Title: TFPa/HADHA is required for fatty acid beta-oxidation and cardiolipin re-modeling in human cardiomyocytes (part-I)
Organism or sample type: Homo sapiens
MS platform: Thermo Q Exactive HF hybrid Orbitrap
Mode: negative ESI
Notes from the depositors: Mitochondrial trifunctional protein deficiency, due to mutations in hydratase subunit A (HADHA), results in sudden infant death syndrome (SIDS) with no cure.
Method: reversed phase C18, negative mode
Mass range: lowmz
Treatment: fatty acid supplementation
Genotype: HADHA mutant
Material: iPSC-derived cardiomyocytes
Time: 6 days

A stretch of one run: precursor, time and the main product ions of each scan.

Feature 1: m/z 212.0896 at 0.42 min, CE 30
92.0493 305
130.0863 316
134.0268 56
136.0426 231
141.0005 278
146.0965 460
148.1122 999
156.0114 218

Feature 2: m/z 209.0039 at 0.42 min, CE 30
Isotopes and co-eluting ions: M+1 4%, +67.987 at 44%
101.0231 10
127.0001 999
141.0159 232

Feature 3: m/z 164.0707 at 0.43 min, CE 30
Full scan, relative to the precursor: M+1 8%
72.0078 224
91.0540 19
122.0348 231
147.0441 999
164.0707 686

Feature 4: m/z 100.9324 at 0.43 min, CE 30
93.7948 10
100.9324 999

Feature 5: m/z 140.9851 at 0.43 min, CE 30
75.1204 999
115.0542 997
132.6191 854

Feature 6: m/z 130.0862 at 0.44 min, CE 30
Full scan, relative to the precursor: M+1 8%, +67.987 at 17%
111.6405 10
115.2360 10
118.9602 11
121.1949 11
130.0863 999

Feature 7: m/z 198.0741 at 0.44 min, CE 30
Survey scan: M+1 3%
116.0705 170
130.0499 29
130.0862 999
184.0426 70
198.0757 38

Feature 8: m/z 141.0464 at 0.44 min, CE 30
95.5555 999

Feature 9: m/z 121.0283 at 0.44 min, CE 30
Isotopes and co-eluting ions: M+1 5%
93.0333 147
103.0266 6
108.0209 8
121.0284 999

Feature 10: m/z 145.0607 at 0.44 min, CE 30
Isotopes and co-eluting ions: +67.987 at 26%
84.0440 170
109.0397 165
127.0501 999
128.0337 353
145.0611 917

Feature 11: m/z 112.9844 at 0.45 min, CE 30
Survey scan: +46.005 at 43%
72.8808 236
85.0282 999
94.1721 235
99.0050 241
109.4601 208

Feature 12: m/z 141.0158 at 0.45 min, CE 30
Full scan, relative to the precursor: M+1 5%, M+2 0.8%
73.4778 989
76.3368 944
131.7555 999

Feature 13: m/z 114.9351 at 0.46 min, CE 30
96.8964 10
114.9351 999

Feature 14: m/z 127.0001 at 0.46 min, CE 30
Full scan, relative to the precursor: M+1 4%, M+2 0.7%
75.5260 946
80.3957 923
97.7439 905
101.7863 999

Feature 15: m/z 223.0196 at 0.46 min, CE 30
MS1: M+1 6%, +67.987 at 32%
141.0159 999

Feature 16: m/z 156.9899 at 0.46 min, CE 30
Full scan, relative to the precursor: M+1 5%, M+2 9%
89.0231 999
93.0531 81
98.9377 376
113.9250 769
116.0243 90
130.0405 305

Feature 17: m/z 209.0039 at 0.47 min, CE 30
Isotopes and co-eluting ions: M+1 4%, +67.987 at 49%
127.0001 999
141.0159 227
205.1163 15

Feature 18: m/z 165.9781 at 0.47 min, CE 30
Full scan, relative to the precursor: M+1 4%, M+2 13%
108.0444 10
134.0059 62
138.0551 21
165.9781 999

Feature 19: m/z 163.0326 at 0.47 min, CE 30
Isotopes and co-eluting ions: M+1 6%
131.0602 40
163.0326 999

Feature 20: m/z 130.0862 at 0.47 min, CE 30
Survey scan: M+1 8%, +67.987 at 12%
82.0643 37
84.9818 31
89.0134 132
130.0862 999

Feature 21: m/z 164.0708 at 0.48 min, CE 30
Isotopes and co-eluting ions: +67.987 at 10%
72.0078 94
106.1176 14
107.0237 16
122.0348 999
147.0442 501
164.0701 360

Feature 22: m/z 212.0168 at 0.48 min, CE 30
92.0492 293
136.0427 207
141.0006 298
146.0964 468
148.1121 999
156.0117 214

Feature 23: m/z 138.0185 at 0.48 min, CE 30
85.8692 18
92.1389 16
108.0205 388
117.4099 16
138.0186 999

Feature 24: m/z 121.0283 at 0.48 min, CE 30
71.9324 22
80.7162 20
93.0334 154
121.0284 999

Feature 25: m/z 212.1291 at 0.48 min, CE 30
92.0493 295
136.0425 232
141.0004 316
146.0965 461
148.1122 999
156.0116 180

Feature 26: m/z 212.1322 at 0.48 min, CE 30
92.0493 279
136.0426 230
141.0005 333
146.0965 463
148.1122 999
156.0117 236

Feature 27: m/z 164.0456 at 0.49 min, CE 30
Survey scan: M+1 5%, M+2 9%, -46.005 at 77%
72.0080 58
80.0185 12
91.0285 13
104.0243 15
107.0240 19
122.0348 999
147.0442 197
164.0461 507

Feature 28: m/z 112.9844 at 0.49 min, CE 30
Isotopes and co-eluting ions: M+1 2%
101.9023 999
104.9282 957

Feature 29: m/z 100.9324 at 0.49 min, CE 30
72.7423 29
81.3493 32
100.9324 999

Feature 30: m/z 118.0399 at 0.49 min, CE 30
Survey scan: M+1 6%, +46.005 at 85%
91.0288 552
106.8975 92
118.0391 999

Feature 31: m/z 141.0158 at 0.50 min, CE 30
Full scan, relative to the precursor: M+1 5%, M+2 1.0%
73.6185 999
90.9186 898

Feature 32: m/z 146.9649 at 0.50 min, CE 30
84.9072 840
89.0071 887
95.8718 847
102.0910 917
110.0036 989
110.9927 999
119.8515 892
121.0280 997
121.0584 907
129.9905 891
143.8698 912

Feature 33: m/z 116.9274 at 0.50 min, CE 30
90.0081 42
99.9246 229
116.9268 999

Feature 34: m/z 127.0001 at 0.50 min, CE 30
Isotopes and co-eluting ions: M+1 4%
77.3943 999
97.9994 995

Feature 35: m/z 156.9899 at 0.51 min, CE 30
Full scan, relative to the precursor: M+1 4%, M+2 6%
75.0077 69
89.0132 131
89.0231 231
91.0288 131
93.0525 69
98.9378 376
112.9536 50
113.0956 66
113.9252 999
114.9326 85
116.0242 94
130.0401 390

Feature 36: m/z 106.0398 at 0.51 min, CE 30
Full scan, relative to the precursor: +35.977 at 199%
70.8285 31
90.0087 43
106.0399 999

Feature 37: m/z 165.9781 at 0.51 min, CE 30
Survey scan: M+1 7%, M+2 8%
134.0058 56
165.9782 999

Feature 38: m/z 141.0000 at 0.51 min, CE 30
119.3868 950
126.2884 999

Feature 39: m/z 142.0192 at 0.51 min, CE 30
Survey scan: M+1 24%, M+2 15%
76.0406 796
76.9184 827
85.9400 999
87.9303 841
88.0091 886
88.8848 708
88.9667 783
89.9344 853
95.9462 871
96.1263 854
98.8839 850
109.1401 842
115.0287 933
118.0487 780
119.1459 841

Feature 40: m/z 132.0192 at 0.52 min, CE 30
75.9248 245
77.0132 999
91.0287 518
132.0192 235

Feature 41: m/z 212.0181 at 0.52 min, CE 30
92.0493 304
136.0427 206
141.0005 309
146.0965 447
148.1122 999
156.0114 209

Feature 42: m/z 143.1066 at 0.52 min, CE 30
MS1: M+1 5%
116.0241 274
143.1066 999

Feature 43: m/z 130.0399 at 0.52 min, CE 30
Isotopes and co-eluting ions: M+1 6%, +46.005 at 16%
89.0133 212
93.1979 103
93.3857 89
130.0397 999

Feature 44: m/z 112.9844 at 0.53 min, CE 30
80.9761 999

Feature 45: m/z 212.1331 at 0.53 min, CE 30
92.0493 287
136.0426 229
141.0005 308
146.0966 468
148.1121 999
156.0117 206
212.1365 84

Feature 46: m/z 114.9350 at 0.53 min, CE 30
72.3819 18
75.2247 19
94.6111 24
97.9301 23
114.9349 999

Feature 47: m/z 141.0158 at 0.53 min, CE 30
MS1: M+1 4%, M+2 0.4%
79.1259 999
81.2735 827
105.4859 962
106.2399 958
106.9058 855
121.9237 825

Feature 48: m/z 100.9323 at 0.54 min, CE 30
86.9019 28
100.9323 999

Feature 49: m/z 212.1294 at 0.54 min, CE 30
92.0493 280
134.0270 51
136.0426 226
141.0004 268
146.0966 470
148.1122 999
156.0115 169

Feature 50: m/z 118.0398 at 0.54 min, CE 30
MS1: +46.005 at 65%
91.0289 394
100.9249 447
118.0399 999

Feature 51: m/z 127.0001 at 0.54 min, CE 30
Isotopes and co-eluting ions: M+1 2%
79.4367 999
